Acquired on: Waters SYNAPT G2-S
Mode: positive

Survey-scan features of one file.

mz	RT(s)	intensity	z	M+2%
519.3115	684	2.1e3	2	-
689.1976	684	1.6e3	-	-
381.2497	684	1.5e3	-	-
705.1814	684	1.4e3	-	-
704.1949	684	1.2e3	-	-
380.0942	693	2.8e4	1	9
364.1205	693	8.1e3	-	-
703.1662	697	5.8e3	-	-
137.0461	697	4.9e3	-	-
247.0930	697	3.1e3	-	-
425.2049	697	2.6e3	-	-
451.7362	697	2.3e3	2	-
437.2577	697	2.0e3	-	-
356.1901	697	1.8e3	-	-
836.2440	697	1.6e3	-	-
763.2115	697	1.3e3	-	-
687.1978	700	3.7e3	-	-
705.1704	700	1.7e3	-	-
542.1500	700	1.5e3	-	-
611.1875	709	1.5e3	-	-
189.1596	717	7.4e4	1	-
664.1692	717	2.6e4	-	-
144.1382	717	2.8e3	-	-
240.1701	717	2.5e3	-	-
303.2124	717	2.0e3	-	-
176.1252	717	1.6e3	-	-
209.1713	717	1.6e3	-	-
134.0448	717	1.5e3	-	-
828.2949	717	1.3e3	-	-
484.2746	722	3.6e4	1	4
242.6412	722	3.3e4	2	-
185.1283	722	5.6e3	2	-
234.1284	722	3.7e3	-	-
351.2374	722	2.9e3	-	-
306.2165	722	2.4e3	-	-
228.1706	722	2.0e3	-	-
557.3014	722	1.6e3	-	-
233.6356	722	1.5e3	-	-
506.2804	722	1.3e3	-	-
696.1479	722	1.3e3	-	-
814.0456	726	2.2e3	-	-
153.6124	726	1.7e3	-	-
158.9510	726	1.6e3	-	-
334.2114	726	1.3e3	-	-
309.1651	730	2.6e3	-	-
312.1642	734	2.3e3	-	-
696.5507	734	1.8e3	-	-
225.1238	734	1.6e3	-	-
404.2473	734	1.5e3	-	-
772.3766	734	1.4e3	-	-
508.0010	738	4.4e3	-	-
814.5108	738	1.7e3	-	-
635.3392	738	1.6e3	-	-
291.1539	738	1.4e3	-	-
428.0348	743	7.1e3	-	-
536.3067	743	3.4e3	-	-
188.1756	743	2.6e3	-	-
696.3518	743	1.9e3	-	-
817.7909	743	1.5e3	-	-
696.1543	743	1.4e3	-	-
543.1302	747	1.1e5	1	11
527.1564	747	3.0e4	1	-
542.1458	747	2.4e4	-	-
526.1721	747	5.2e3	-	-
486.1797	747	2.5e3	-	-
175.1440	747	2.3e3	-	-
504.1901	747	2.2e3	-	-
746.4617	747	1.8e3	-	-
844.7253	747	1.7e3	-	-
833.4296	747	1.7e3	-	-
646.3167	747	1.3e3	-	-
613.1570	752	3.5e5	-	-
651.1125	752	1.3e5	-	-
484.1148	752	5.0e4	-	-
355.0725	752	2.5e4	-	-
130.0501	752	1.5e4	-	-
775.2062	752	9.1e3	-	-
831.4247	752	5.8e3	-	-
813.1636	752	3.8e3	-	-
471.2172	752	3.3e3	-	-
589.2872	752	3.3e3	-	-
658.0167	752	3.0e3	3	-
746.3742	752	2.2e3	-	-
831.4471	752	2.1e3	-	-
746.2993	752	1.7e3	-	-
759.8794	752	1.6e3	-	-
346.2436	752	1.4e3	-	-
810.1163	752	1.3e3	-	-
290.2067	755	2.5e3	-	-
767.0606	755	1.4e3	-	-
301.1516	759	1.4e4	-	-
276.1910	759	3.1e3	-	-
171.1492	759	2.6e3	-	-
258.1801	759	2.4e3	-	-
509.1717	759	1.3e3	-	-
360.2331	759	1.3e3	-	-
818.0504	759	1.3e3	-	-
809.8612	759	1.3e3	-	-
820.4161	759	1.3e3	-	-
130.0865	764	4.0e4	1	-
